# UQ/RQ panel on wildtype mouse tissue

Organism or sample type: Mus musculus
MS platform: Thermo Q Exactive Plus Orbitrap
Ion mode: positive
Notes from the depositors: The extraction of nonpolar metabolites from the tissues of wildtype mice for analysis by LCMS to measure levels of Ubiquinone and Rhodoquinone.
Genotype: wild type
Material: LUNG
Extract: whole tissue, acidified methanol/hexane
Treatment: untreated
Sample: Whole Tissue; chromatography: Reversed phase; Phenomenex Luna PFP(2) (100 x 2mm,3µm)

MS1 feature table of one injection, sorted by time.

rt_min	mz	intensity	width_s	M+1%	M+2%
4.01	690.509	1.4e4	8	-	-
4.02	692.529	3.2e4	25	-	-
4.02	871.714	1.5e4	6	-	-
4.03	768.556	2.8e4	14	-	-
4.03	928.779	2.4e4	13	68	-
4.03	809.594	1.9e4	6	-	-
4.03	675.503	1.9e4	14	-	-
4.03	838.529	1.4e4	4	-	-
4.03	730.430	1.4e4	6	55	-
4.03	617.464	1.3e4	3	-	-
4.04	718.544	2.1e4	10	-	-
4.04	671.498	1.8e4	7	-	-
4.04	807.569	1.5e4	8	-	-
4.05	706.524	3.0e4	5	-	-
4.05	723.509	2.6e4	8	-	-
4.05	838.628	1.8e4	6	-	-
4.05	694.027	1.6e4	4	-	-
4.05	725.520	1.5e4	7	-	-
4.05	724.524	1.3e4	12	-	-
4.06	841.544	2.6e4	8	-	-
4.06	747.511	2.4e4	4	-	-
4.06	686.385	2.1e4	4	-	-
4.07	774.597	2.5e4	11	-	-
4.07	750.520	2.1e4	4	-	-
4.07	845.684	1.4e4	3	-	-
4.08	714.516	3.9e4	5	60	-
4.08	689.513	3.0e4	4	-	-
4.08	776.576	2.1e4	11	73	-
4.08	748.530	2.1e4	9	-	-
4.09	669.413	2.4e4	5	-	-
4.09	748.540	2.4e4	11	-	-
4.09	796.539	2.1e4	6	-	-
4.09	833.438	2.0e4	11	-	-
4.09	612.179	1.4e4	3	-	-
4.09	728.574	1.4e4	9	-	-
4.09	604.396	1.4e4	4	-	-
4.10	751.568	2.9e4	9	-	-
4.10	701.543	1.8e4	4	-	-
4.10	605.390	1.6e4	3	-	-
4.10	647.494	1.3e4	7	-	-
4.11	818.455	2.7e4	9	-	-
4.11	608.485	2.1e4	5	-	-
4.11	756.555	1.4e4	7	-	-
4.11	724.504	1.3e4	4	-	-
4.12	730.416	3.8e4	5	-	-
4.12	676.412	2.8e4	3	-	-
4.12	687.549	2.1e4	2	-	-
4.12	626.486	1.9e4	4	-	-
4.13	638.658	1.6e4	15	-	-
4.13	609.492	1.5e4	12	-	-
4.13	638.536	1.4e4	6	-	-
4.13	650.486	1.3e4	4	-	-
4.14	702.535	3.8e4	12	57	-
4.14	679.485	3.3e4	10	-	-
4.14	775.585	2.2e4	6	-	-
4.14	895.738	1.9e4	6	-	-
4.14	920.712	1.5e4	4	-	-
4.14	749.544	1.5e4	6	-	-
4.15	878.500	3.2e4	9	34	-
4.15	714.542	2.8e4	4	-	-
4.15	729.603	2.4e4	4	-	-
4.15	784.592	2.1e4	15	-	-
4.15	671.504	2.1e4	9	-	-
4.15	804.606	1.9e4	8	-	-
4.15	819.479	1.5e4	4	-	-
4.15	653.536	1.4e4	4	-	-
4.15	951.664	1.4e4	5	-	-
4.15	666.565	1.4e4	7	-	-
4.15	795.593	1.4e4	5	-	-
4.15	798.550	1.3e4	10	-	-
4.15	801.488	1.3e4	4	-	-
4.15	705.511	1.3e4	4	-	-
4.16	854.588	1.5e4	7	-	-
4.16	957.721	1.3e4	3	-	-
4.17	759.575	2.7e4	15	-	-
4.17	896.710	1.9e4	7	-	-
4.18	673.528	3.8e4	16	-	-
4.18	765.567	3.8e4	2	-	-
4.18	694.027	3.4e4	10	-	-
4.18	616.468	3.3e4	33	61	-
4.18	832.642	3.2e4	15	-	-
4.18	629.499	3.0e4	9	-	-
4.18	670.522	2.9e4	10	-	-
4.18	788.619	2.9e4	7	-	-
4.18	689.522	2.8e4	5	-	-
4.18	610.511	2.8e4	12	35	-
4.18	606.972	2.7e4	9	-	-
4.18	649.503	2.5e4	8	-	-
4.18	743.561	2.3e4	11	-	-
4.18	721.479	2.2e4	3	-	-
4.18	753.492	2.1e4	4	-	-
4.18	696.508	2.0e4	13	-	-
4.18	710.596	1.6e4	9	-	-
4.18	708.026	1.6e4	9	-	-
4.18	685.502	1.4e4	10	-	-
4.18	887.652	1.3e4	4	-	-
4.19	752.063	3.2e4	10	-	-
4.19	698.527	2.8e4	3	-	-
4.19	679.469	2.6e4	5	-	-
4.19	704.520	2.6e4	7	-	-
4.19	745.593	2.3e4	10	-	-
4.19	810.107	2.0e4	14	-	-
4.19	869.709	1.8e4	6	-	-
4.19	647.470	1.8e4	7	-	-
4.19	828.608	1.5e4	6	-	-
4.19	853.598	1.4e4	9	-	-
4.20	707.535	3.2e4	7	-	-
4.20	705.495	2.3e4	2	-	-
4.20	820.616	1.9e4	12	-	-
4.20	956.729	1.8e4	10	-	-
4.20	771.592	1.6e4	4	-	-
4.20	638.551	1.5e4	2	-	-
4.21	643.528	2.8e4	19	-	-
4.21	823.618	2.7e4	10	-	-
4.21	701.563	2.6e4	9	-	-
4.21	834.594	2.5e4	5	-	-
4.21	743.421	2.4e4	15	-	-
4.21	630.495	2.1e4	8	-	-
4.21	767.521	1.9e4	9	-	-
4.21	839.132	1.8e4	12	-	-
4.21	837.592	1.8e4	2	-	-
4.21	962.597	1.3e4	4	-	-
4.21	787.461	1.3e4	11	-	-
4.22	852.120	2.5e4	9	113	-
4.22	830.629	2.0e4	12	-	-
4.22	613.509	1.8e4	9	-	-
4.22	607.384	1.8e4	6	-	-
4.22	847.629	1.5e4	8	-	-
4.22	868.146	1.4e4	10	-	-
4.22	664.002	1.4e4	3	-	-
4.22	927.672	1.4e4	4	-	-
4.22	679.007	1.3e4	11	-	-
4.23	838.632	3.8e4	11	-	-
4.23	619.962	3.3e4	11	27	-
4.23	640.543	3.2e4	5	-	-
4.23	684.555	2.8e4	5	-	-
4.23	967.651	2.7e4	9	-	-
4.23	615.481	2.6e4	17	-	-
4.23	753.480	2.3e4	7	-	-
4.23	816.633	2.3e4	7	-	-
4.23	641.479	2.2e4	9	-	-
4.23	828.623	2.0e4	4	-	-
4.23	697.521	2.0e4	4	-	-
4.23	926.681	1.8e4	7	-	-
4.23	848.634	1.8e4	5	-	-
4.23	631.471	1.7e4	11	-	-
4.23	860.667	1.7e4	9	-	-
4.23	790.598	1.7e4	4	-	-
4.23	796.637	1.6e4	6	-	-
4.23	724.595	1.6e4	6	-	-
4.23	737.050	1.6e4	9	-	-
4.23	970.697	1.6e4	6	-	-
4.23	881.138	1.6e4	8	-	-
4.23	693.022	1.3e4	6	-	-
4.24	732.554	3.8e4	22	60	-
4.24	840.667	3.0e4	12	-	-
4.24	776.587	2.8e4	9	-	-
4.24	742.575	2.6e4	3	-	-
4.24	925.642	2.3e4	8	-	-
4.24	729.543	2.1e4	17	-	-
4.24	845.634	1.9e4	12	-	-
4.24	685.520	1.9e4	6	-	-
4.24	844.618	1.9e4	7	-	-
4.24	924.638	1.7e4	7	-	-
4.24	798.643	1.7e4	4	-	-
4.24	768.634	1.7e4	9	-	-
4.24	783.612	1.6e4	5	-	-
4.24	891.679	1.6e4	6	-	-
4.24	904.686	1.5e4	6	-	-
4.24	882.280	1.4e4	8	-	-
4.24	916.673	1.4e4	4	-	-
4.25	851.625	3.8e4	10	73	-
4.25	879.286	3.8e4	8	53	81
4.25	775.435	3.4e4	10	-	-
4.25	772.619	3.4e4	19	-	-
4.25	923.604	3.2e4	9	-	-
4.25	757.450	3.0e4	17	-	-
4.25	605.408	2.8e4	17	-	-
4.25	912.711	2.8e4	6	-	-
4.25	951.668	2.2e4	6	-	-
4.25	756.572	2.2e4	9	-	-
4.25	968.670	2.1e4	7	-	-
4.25	803.598	2.1e4	15	-	-
4.25	829.617	2.0e4	9	-	-
4.25	842.654	1.6e4	6	-	-
4.25	797.630	1.4e4	15	-	-
4.25	825.629	1.4e4	6	-	-
4.26	802.605	1.8e4	11	-	-
4.27	880.612	3.5e4	6	-	-
4.27	862.501	3.0e4	33	-	-
4.27	770.617	2.9e4	7	-	-
4.27	671.488	2.8e4	4	-	-
4.27	824.650	2.6e4	6	-	-
4.27	683.365	2.5e4	6	-	-
4.27	652.556	2.5e4	7	-	-
4.27	813.625	2.3e4	7	-	-
4.27	792.542	2.3e4	7	-	-
4.27	858.678	2.2e4	6	-	-
4.27	820.601	2.2e4	9	-	-
4.27	776.572	2.1e4	11	-	-
4.27	933.704	1.9e4	5	-	-
4.27	604.534	1.9e4	7	-	-
4.27	724.614	1.6e4	6	-	-
4.27	905.653	1.6e4	9	-	-
4.27	754.620	1.6e4	9	-	-
4.27	833.575	1.5e4	10	-	-
4.27	890.646	1.4e4	7	-	-
4.27	695.444	1.4e4	12	-	-
4.28	657.514	3.6e4	8	-	-
4.28	967.642	3.4e4	12	-	-
4.28	626.394	3.2e4	17	-	-
4.28	698.521	2.9e4	3	-	-
4.28	881.642	2.9e4	10	-	-
4.28	743.433	2.8e4	6	-	-
4.28	663.013	2.7e4	10	-	-
4.28	705.497	2.4e4	6	-	-
4.28	801.614	2.4e4	9	-	-
4.28	787.444	2.4e4	4	-	-
4.28	755.565	2.2e4	6	-	-
4.28	727.412	2.1e4	14	-	-
4.28	752.627	2.1e4	7	-	-
4.28	869.692	2.1e4	7	-	-
4.28	921.722	2.1e4	9	-	-
4.28	796.659	2.1e4	4	-	-
4.28	742.586	2.1e4	3	-	-
4.28	632.638	2.0e4	17	-	-
4.29	908.686	2.8e4	9	-	-
4.29	785.588	2.7e4	9	-	-
4.29	649.436	2.6e4	3	-	-
4.29	775.567	2.6e4	9	-	-
4.29	799.605	2.5e4	5	-	-
4.29	715.554	2.5e4	9	-	-
4.29	745.580	2.2e4	4	-	-
4.29	949.660	2.2e4	12	-	-
4.29	717.573	2.2e4	7	-	-
4.29	680.585	2.1e4	10	-	-
4.29	993.673	2.1e4	4	-	-
4.29	701.396	2.1e4	8	-	-
4.29	611.438	2.0e4	2	-	-
4.29	710.604	1.9e4	4	-	-
4.29	827.626	1.8e4	4	-	-
4.29	876.653	1.7e4	25	-	-
4.29	696.613	1.7e4	6	-	-
4.29	703.547	1.7e4	4	-	-
4.29	961.692	1.4e4	4	-	-
4.29	641.454	1.4e4	3	-	-
4.29	872.639	1.3e4	6	-	-
4.30	756.620	3.5e4	7	-	-
4.30	666.485	3.0e4	5	-	-
4.30	638.565	2.9e4	2	46	-
4.30	694.602	2.6e4	7	-	-
4.30	913.735	2.6e4	5	-	-
4.30	624.567	2.2e4	5	-	-
4.30	915.692	1.8e4	5	-	-
4.30	972.737	1.8e4	8	-	-
4.30	741.564	1.7e4	3	-	-
4.30	950.650	1.6e4	10	-	-
4.30	812.644	1.6e4	9	-	-
4.30	860.677	1.6e4	6	-	-
4.30	944.707	1.4e4	11	-	-
4.30	954.716	1.3e4	9	-	-
4.30	685.573	1.3e4	10	-	-
4.31	654.479	3.2e4	9	-	-
4.31	910.701	3.2e4	13	-	-
4.31	715.564	2.4e4	7	-	-
4.31	710.477	2.4e4	5	-	-
4.31	953.707	1.4e4	6	-	-
4.32	830.642	3.7e4	7	79	-
4.32	738.637	2.8e4	4	-	-
4.32	846.629	2.5e4	8	-	-
4.32	713.553	1.8e4	6	-	-
4.32	722.037	1.4e4	12	-	-
4.32	837.562	1.3e4	5	-	-
4.33	601.478	3.5e4	20	-	-
4.33	809.665	3.1e4	7	-	-
4.33	936.723	2.7e4	12	-	-
4.33	615.489	2.6e4	10	-	-
4.33	693.448	2.5e4	18	-	-
4.33	920.726	2.4e4	6	-	-
4.33	773.575	2.4e4	21	-	-
4.33	744.586	2.2e4	7	-	-
4.33	637.385	2.2e4	6	-	-
4.33	630.497	2.1e4	4	-	-
4.33	801.622	2.0e4	3	-	-
4.33	874.633	1.5e4	17	-	-
4.33	693.012	1.4e4	7	-	-
4.33	959.694	1.3e4	8	-	-
4.34	907.661	3.3e4	13	-	-
4.34	639.355	3.0e4	14	-	-
4.34	867.697	2.9e4	9	-	-
4.34	761.578	2.6e4	4	-	-
4.34	905.521	2.4e4	22	-	-
4.34	755.579	1.8e4	7	-	-
4.34	722.623	1.8e4	4	-	-
4.34	839.663	1.8e4	2	-	-
4.34	873.642	1.6e4	9	-	-
4.34	989.690	1.5e4	6	-	-
4.34	767.520	1.4e4	4	-	-
4.34	945.691	1.3e4	4	-	-
4.36	753.504	3.6e4	3	-	-
4.36	701.414	3.6e4	6	-	-
4.36	850.692	3.5e4	9	-	-
4.36	604.442	3.4e4	3	-	-
4.36	923.625	2.4e4	10	59	-
4.36	922.754	2.3e4	5	-	-
4.36	905.666	2.3e4	7	62	-
4.36	714.436	2.0e4	12	-	-
4.36	866.692	2.0e4	6	-	-
4.36	968.652	1.8e4	9	-	-
4.36	854.700	1.4e4	3	-	-
4.36	648.457	1.3e4	4	-	-
4.36	975.715	1.3e4	4	93	-
4.36	834.602	1.3e4	4	-	-
4.37	681.482	3.8e4	7	-	-
4.37	824.661	3.1e4	7	56	-
4.37	808.116	2.7e4	6	-	-
4.37	840.687	2.5e4	6	-	-
4.37	973.719	1.6e4	13	-	-
4.38	684.544	3.3e4	9	-	-
4.38	670.519	2.4e4	6	-	-
4.38	642.517	2.3e4	2	-	-
4.38	904.622	2.2e4	4	-	-
4.38	622.550	1.7e4	6	-	-
4.38	692.572	1.5e4	3	-	-
4.39	699.534	2.5e4	15	-	-
4.39	743.574	2.2e4	10	-	-
4.39	784.639	1.8e4	4	-	-
4.39	789.608	1.8e4	6	-	-
4.39	750.630	1.8e4	4	-	-
4.39	724.627	1.6e4	5	-	-
4.39	804.625	1.6e4	3	-	-
4.39	620.526	1.6e4	6	-	-
4.39	711.437	1.5e4	10	-	-
4.39	888.688	1.4e4	6	-	-
4.40	644.497	3.2e4	5	-	-
4.40	667.511	2.8e4	6	-	-
4.40	794.661	2.5e4	6	-	-
4.40	636.567	2.3e4	5	-	-
4.40	920.739	2.2e4	4	-	-
4.40	812.650	2.0e4	5	-	-
4.40	681.602	1.5e4	7	-	-
4.40	942.712	1.3e4	9	-	-
4.41	894.173	3.2e4	6	24	-
4.41	643.457	3.0e4	3	-	-
4.41	780.667	2.6e4	4	-	-
4.41	742.577	2.6e4	5	-	-
4.41	672.433	2.5e4	3	-	-
4.41	918.706	2.2e4	10	-	-
4.41	792.663	2.1e4	6	-	-
4.41	787.582	2.1e4	4	-	-
4.41	939.756	2.1e4	4	-	-
4.41	713.563	2.0e4	4	-	-
4.41	673.448	1.9e4	6	-	-
4.41	964.728	1.8e4	6	-	-
4.41	688.400	1.6e4	27	-	-
4.41	727.584	1.6e4	6	-	-
4.41	859.667	1.5e4	9	-	-
4.42	736.633	3.0e4	4	-	-
4.42	797.645	2.0e4	4	-	-
4.42	741.583	1.9e4	2	-	-
4.42	931.706	1.9e4	9	-	-
4.42	633.422	1.9e4	4	-	-
4.42	923.194	1.6e4	5	-	-
4.42	606.541	1.4e4	6	-	-
4.43	627.417	3.4e4	4	-	-
4.43	775.559	2.6e4	4	-	-
4.43	703.572	2.2e4	4	-	-
4.43	710.462	2.0e4	4	-	-
4.43	916.698	1.4e4	7	-	-
4.43	875.639	1.4e4	10	-	-
4.43	668.514	1.3e4	5	-	-
4.44	882.704	2.3e4	4	-	-
4.44	952.762	2.0e4	6	-	-
4.44	745.605	1.6e4	3	-	-
4.44	969.686	1.5e4	4	-	-
4.46	678.597	3.2e4	12	52	-
4.46	722.632	3.1e4	9	-	-
4.46	753.493	2.8e4	14	-	-
4.46	714.443	1.8e4	6	-	-
4.47	750.652	3.7e4	5	-	-
4.47	838.710	3.2e4	6	-	-
4.47	638.575	2.9e4	4	-	-
4.47	839.694	2.8e4	4	-	-
4.47	775.579	2.8e4	4	-	-
4.47	753.658	2.5e4	3	-	-
4.47	692.609	2.3e4	6	-	-
4.47	704.603	1.6e4	6	-	-
4.48	738.645	3.7e4	6	44	-
4.48	708.636	3.7e4	11	43	-
4.48	743.431	3.0e4	13	-	-
4.48	978.752	2.6e4	6	-	-
4.48	765.659	1.7e4	3	-	-
4.48	621.545	1.5e4	10	-	-
4.48	906.763	1.3e4	2	-	-
4.49	796.687	3.8e4	7	-	-
4.49	636.578	2.9e4	4	-	-
4.49	948.779	2.1e4	10	-	-
4.49	982.741	1.9e4	3	-	-
4.49	820.714	1.8e4	4	-	-
4.50	874.781	3.7e4	4	-	-
